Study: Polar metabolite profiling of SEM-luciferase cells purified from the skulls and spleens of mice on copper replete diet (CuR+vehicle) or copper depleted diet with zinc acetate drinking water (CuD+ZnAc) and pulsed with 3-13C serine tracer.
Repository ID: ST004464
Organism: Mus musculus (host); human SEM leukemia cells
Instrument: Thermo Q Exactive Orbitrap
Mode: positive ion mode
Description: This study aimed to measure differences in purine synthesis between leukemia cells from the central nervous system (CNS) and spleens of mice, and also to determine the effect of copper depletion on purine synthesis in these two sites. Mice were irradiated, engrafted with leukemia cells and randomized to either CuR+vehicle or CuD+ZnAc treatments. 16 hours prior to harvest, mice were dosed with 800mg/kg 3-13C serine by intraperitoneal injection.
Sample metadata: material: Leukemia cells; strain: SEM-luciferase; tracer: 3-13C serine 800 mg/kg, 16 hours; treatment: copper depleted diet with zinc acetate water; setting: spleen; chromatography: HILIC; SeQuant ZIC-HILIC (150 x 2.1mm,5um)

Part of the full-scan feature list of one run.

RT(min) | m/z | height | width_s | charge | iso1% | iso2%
7.33 | 396.373 | 4.8e5 | 16 | - | - | -
7.33 | 715.992 | 4.7e5 | 30 | - | - | -
7.33 | 166.070 | 4.0e5 | 29 | - | - | -
7.33 | 401.192 | 3.4e5 | 17 | - | - | -
7.33 | 227.100 | 2.6e5 | 45 | - | - | -
7.33 | 89.107 | 2.1e5 | 61 | - | - | -
7.33 | 246.063 | 2.1e5 | 18 | - | - | -
7.33 | 280.093 | 1.9e5 | 59 | - | - | -
7.33 | 124.100 | 1.5e5 | 9 | - | - | -
7.35 | 248.107 | 5.8e5 | 10 | - | - | -
7.35 | 397.052 | 5.8e5 | 15 | - | - | -
7.35 | 168.068 | 5.8e5 | 97 | - | - | -
7.35 | 301.041 | 5.7e5 | 10 | - | - | -
7.35 | 347.042 | 5.6e5 | 25 | - | - | -
7.35 | 319.050 | 5.2e5 | 11 | - | - | -
7.35 | 115.039 | 5.0e5 | 14 | - | - | -
7.35 | 146.165 | 4.8e5 | 39 | - | - | -
7.35 | 276.187 | 4.8e5 | 80 | - | - | -
7.35 | 191.065 | 4.5e5 | 22 | - | - | -
7.35 | 293.088 | 4.3e5 | 55 | - | - | -
7.35 | 239.135 | 4.1e5 | 28 | - | - | -
7.35 | 375.179 | 4.0e5 | 21 | - | - | -
7.35 | 273.050 | 3.9e5 | 10 | - | - | -
7.35 | 250.982 | 3.5e5 | 17 | - | - | -
7.35 | 256.088 | 3.1e5 | 25 | - | - | -
7.35 | 340.992 | 2.5e5 | 16 | - | - | -
7.35 | 345.029 | 2.5e5 | 13 | - | - | -
7.35 | 87.091 | 2.4e5 | 17 | - | - | -
7.35 | 387.070 | 2.3e5 | 30 | - | - | -
7.35 | 347.081 | 2.3e5 | 11 | - | - | -
7.35 | 123.055 | 2.1e5 | 30 | - | - | -
7.35 | 119.085 | 2.1e5 | 86 | - | - | -
7.35 | 242.059 | 1.9e5 | 9 | - | - | -
7.35 | 179.063 | 1.8e5 | 191 | - | - | -
7.35 | 116.143 | 1.6e5 | 10 | - | - | -
7.35 | 267.188 | 1.6e5 | 11 | - | - | -
7.37 | 293.075 | 7.1e5 | 16 | - | - | -
7.37 | 202.034 | 6.2e5 | 13 | - | - | -
7.37 | 202.070 | 5.7e5 | 17 | - | - | -
7.37 | 323.050 | 5.0e5 | 13 | - | - | -
7.37 | 225.069 | 4.8e5 | 16 | - | - | -
7.37 | 143.033 | 4.7e5 | 14 | - | - | -
7.37 | 208.043 | 3.9e5 | 18 | - | - | -
7.37 | 344.986 | 3.5e5 | 21 | - | - | -
7.37 | 277.093 | 3.5e5 | 16 | - | - | -
7.37 | 303.057 | 2.7e5 | 12 | - | - | -
7.37 | 194.084 | 2.3e5 | 22 | - | - | -
7.37 | 216.084 | 2.3e5 | 17 | - | - | -
7.37 | 117.102 | 2.2e5 | 182 | - | - | -
7.37 | 401.047 | 2.1e5 | 8 | - | - | -
7.37 | 383.380 | 2.1e5 | 10 | - | - | -
7.37 | 136.039 | 2.0e5 | 67 | - | - | -
7.37 | 255.201 | 1.9e5 | 84 | - | - | -
7.37 | 220.098 | 1.8e5 | 9 | - | - | -
7.37 | 289.993 | 1.7e5 | 7 | - | - | -
7.37 | 114.115 | 1.5e5 | 10 | - | - | -
7.39 | 214.089 | 7.7e5 | 22 | - | - | -
7.39 | 307.054 | 7.4e5 | 26 | - | - | -
7.40 | 203.054 | 7.9e5 | 17 | - | - | -
7.40 | 314.073 | 3.6e5 | 11 | - | - | -
7.40 | 195.061 | 2.8e5 | 10 | - | - | -
7.40 | 113.023 | 2.1e5 | 8 | - | - | -
7.40 | 237.191 | 2.0e5 | 70 | - | - | -
7.40 | 178.070 | 1.9e5 | 9 | - | - | -
7.40 | 245.188 | 1.8e5 | 83 | - | - | -
7.40 | 384.130 | 1.4e5 | 8 | - | - | -
7.42 | 156.028 | 6.9e5 | 17 | - | - | -
7.42 | 717.989 | 5.4e5 | 29 | - | - | -
7.42 | 719.986 | 4.6e5 | 16 | - | - | -
7.42 | 215.053 | 2.9e5 | 11 | - | - | -
7.42 | 142.049 | 2.3e5 | 21 | - | - | -
7.42 | 207.075 | 2.2e5 | 6 | - | - | -
7.42 | 713.995 | 2.1e5 | 14 | - | - | -
7.44 | 146.044 | 9.2e5 | 17 | - | - | -
7.44 | 336.312 | 7.6e5 | 14 | - | - | -
7.44 | 413.983 | 5.5e5 | 10 | - | - | -
7.44 | 342.989 | 4.6e5 | 24 | - | - | -
7.44 | 235.184 | 4.3e5 | 15 | - | - | -
7.44 | 170.117 | 3.3e5 | 90 | - | - | -
7.44 | 201.086 | 3.2e5 | 22 | - | - | -
7.44 | 141.018 | 2.7e5 | 16 | - | - | -
7.44 | 144.029 | 2.6e5 | 19 | - | - | -
7.44 | 128.034 | 2.4e5 | 15 | - | - | -
7.44 | 296.086 | 2.4e5 | 18 | - | - | -
7.44 | 196.060 | 2.3e5 | 18 | - | - | -
7.44 | 218.062 | 2.1e5 | 13 | - | - | -
7.46 | 323.978 | 6.3e5 | 15 | - | - | -
7.46 | 375.072 | 3.8e5 | 15 | - | - | -
7.46 | 306.252 | 3.4e5 | 176 | - | - | -
7.46 | 243.043 | 3.4e5 | 21 | - | - | -
7.46 | 341.028 | 3.2e5 | 14 | - | - | -
7.46 | 721.983 | 3.0e5 | 17 | - | - | -
7.46 | 164.055 | 2.4e5 | 15 | - | - | -
7.46 | 88.039 | 1.6e5 | 8 | - | - | -
7.48 | 279.034 | 6.4e5 | 14 | - | - | -
7.48 | 348.054 | 3.1e5 | 17 | - | - | -
7.48 | 129.018 | 2.8e5 | 18 | - | - | -
7.48 | 448.078 | 2.1e5 | 6 | - | - | -
7.50 | 323.967 | 9.8e5 | 13 | - | - | -
7.50 | 359.940 | 8.9e5 | 15 | - | - | -
7.50 | 147.028 | 8.1e5 | 9 | - | - | -
7.50 | 181.037 | 8.0e5 | 22 | - | - | -
7.50 | 288.005 | 7.6e5 | 15 | - | - | -
7.50 | 433.069 | 6.4e5 | 19 | - | - | -
7.50 | 329.027 | 3.3e5 | 7 | - | - | -
7.50 | 286.103 | 3.1e5 | 9 | - | - | -
7.50 | 208.168 | 2.2e5 | 83 | - | - | -
7.50 | 173.200 | 2.0e5 | 9 | - | - | -
7.52 | 177.039 | 7.0e5 | 21 | - | - | -
7.52 | 342.087 | 6.2e5 | 21 | - | - | -
7.52 | 361.937 | 4.8e5 | 11 | - | - | -
7.52 | 79.449 | 4.4e5 | 23 | - | - | -
7.52 | 111.007 | 3.0e5 | 21 | - | - | -
7.52 | 162.075 | 2.5e5 | 7 | - | - | -
7.52 | 206.064 | 2.3e5 | 15 | - | - | -
7.52 | 219.054 | 1.7e5 | 10 | - | - | -
7.54 | 293.028 | 3.5e5 | 8 | - | - | -
7.54 | 177.086 | 3.5e5 | 25 | - | - | -
7.54 | 218.082 | 2.8e5 | 15 | - | - | -
7.54 | 325.964 | 2.7e5 | 9 | - | - | -
7.54 | 604.030 | 1.7e5 | 8 | - | - | -
7.56 | 550.027 | 7.6e5 | 13 | - | - | -
7.56 | 658.031 | 7.5e5 | 16 | - | - | -
7.56 | 440.035 | 5.8e5 | 13 | - | - | -
7.56 | 79.007 | 5.4e5 | 21 | - | - | -
7.56 | 261.053 | 5.4e5 | 22 | - | - | -
7.56 | 872.048 | 4.9e5 | 9 | - | - | -
7.56 | 339.032 | 4.7e5 | 16 | - | - | -
7.56 | 79.005 | 4.5e5 | 22 | - | - | -
7.56 | 445.028 | 4.0e5 | 18 | - | - | -
7.56 | 113.070 | 3.1e5 | 9 | - | - | -
7.56 | 611.021 | 2.3e5 | 7 | - | - | -
7.56 | 150.112 | 2.0e5 | 14 | - | - | -
7.58 | 310.101 | 8.5e5 | 14 | - | - | -
7.58 | 551.027 | 7.9e5 | 10 | - | - | -
7.58 | 605.027 | 7.8e5 | 21 | - | - | -
7.58 | 178.122 | 7.3e5 | 13 | - | - | -
7.58 | 874.044 | 6.5e5 | 9 | 1 | 84 | 94
7.58 | 79.227 | 5.8e5 | 23 | - | - | -
7.58 | 452.018 | 4.9e5 | 3 | - | - | -
7.58 | 292.093 | 4.8e5 | 9 | - | - | -
7.58 | 376.101 | 4.6e5 | 11 | - | - | -
7.58 | 581.960 | 3.7e5 | 23 | - | - | -
7.58 | 103.058 | 3.6e5 | 22 | - | - | -
7.58 | 340.332 | 3.2e5 | 19 | - | - | -
7.58 | 78.784 | 3.1e5 | 18 | - | - | -
7.60 | 607.025 | 1.0e6 | 16 | - | - | -
7.60 | 660.029 | 9.3e5 | 16 | - | - | -
7.60 | 79.229 | 8.2e5 | 21 | - | - | -
7.60 | 458.097 | 6.2e5 | 18 | - | - | -
7.60 | 114.054 | 6.1e5 | 27 | - | - | -
7.60 | 662.026 | 5.4e5 | 15 | - | - | -
7.60 | 111.055 | 4.4e5 | 24 | - | - | -
7.60 | 79.672 | 3.5e5 | 17 | - | - | -
7.61 | 344.025 | 7.7e5 | 23 | - | - | -
7.61 | 290.125 | 6.9e5 | 10 | - | - | -
7.61 | 86.060 | 6.9e5 | 17 | - | - | -
7.61 | 259.119 | 6.6e5 | 11 | - | - | -
7.61 | 397.023 | 5.5e5 | 17 | - | - | -
7.61 | 79.451 | 5.4e5 | 22 | - | - | -
7.61 | 603.031 | 5.4e5 | 15 | - | - | -
7.61 | 609.022 | 5.1e5 | 16 | - | - | -
7.61 | 107.065 | 5.1e5 | 13 | - | - | -
7.61 | 447.025 | 4.5e5 | 21 | - | - | -
7.61 | 514.131 | 4.0e5 | 8 | - | - | -
7.61 | 230.042 | 3.8e5 | 21 | - | - | -
7.61 | 78.785 | 3.7e5 | 16 | - | - | -
7.61 | 79.671 | 3.5e5 | 13 | - | - | -
7.61 | 194.065 | 2.7e5 | 19 | - | - | -
7.63 | 389.037 | 9.8e5 | 19 | - | - | -
7.63 | 233.072 | 9.2e5 | 10 | - | - | -
7.63 | 289.031 | 6.6e5 | 22 | - | - | -
7.63 | 166.062 | 5.9e5 | 15 | - | - | -
7.65 | 84.044 | 6.8e5 | 13 | - | - | -
7.65 | 91.713 | 4.2e5 | 22 | - | - | -
7.65 | 78.067 | 3.7e5 | 21 | - | - | -
7.65 | 185.055 | 3.4e5 | 10 | - | - | -
7.65 | 164.090 | 3.0e5 | 21 | - | - | -
7.67 | 523.165 | 9.9e5 | 10 | - | - | -
7.67 | 164.084 | 7.7e5 | 9 | - | - | -
7.67 | 656.035 | 5.5e5 | 10 | - | - | -
7.67 | 115.050 | 4.6e5 | 14 | - | - | -
7.67 | 140.010 | 3.9e5 | 18 | - | - | -
7.69 | 261.597 | 8.8e5 | 16 | - | - | -
7.69 | 499.186 | 8.3e5 | 10 | - | - | -
7.69 | 129.065 | 5.2e5 | 23 | - | - | -
7.69 | 251.118 | 4.6e5 | 17 | - | - | -
7.71 | 71.073 | 9.3e5 | 13 | - | - | -
7.71 | 240.095 | 5.1e5 | 17 | - | - | -
7.71 | 438.353 | 4.4e5 | 31 | - | - | -
7.71 | 71.072 | 4.3e5 | 17 | - | - | -
7.71 | 396.373 | 4.3e5 | 18 | - | - | -
7.71 | 132.035 | 3.9e5 | 15 | - | - | -
7.71 | 409.055 | 3.7e5 | 10 | - | - | -
7.73 | 141.998 | 8.0e5 | 21 | - | - | -
7.73 | 198.123 | 5.5e5 | 10 | - | - | -
7.73 | 676.030 | 4.9e5 | 15 | - | - | -
7.73 | 178.058 | 3.2e5 | 8 | - | - | -
7.75 | 380.149 | 4.1e5 | 22 | - | - | -
7.75 | 190.129 | 3.6e5 | 11 | - | - | -
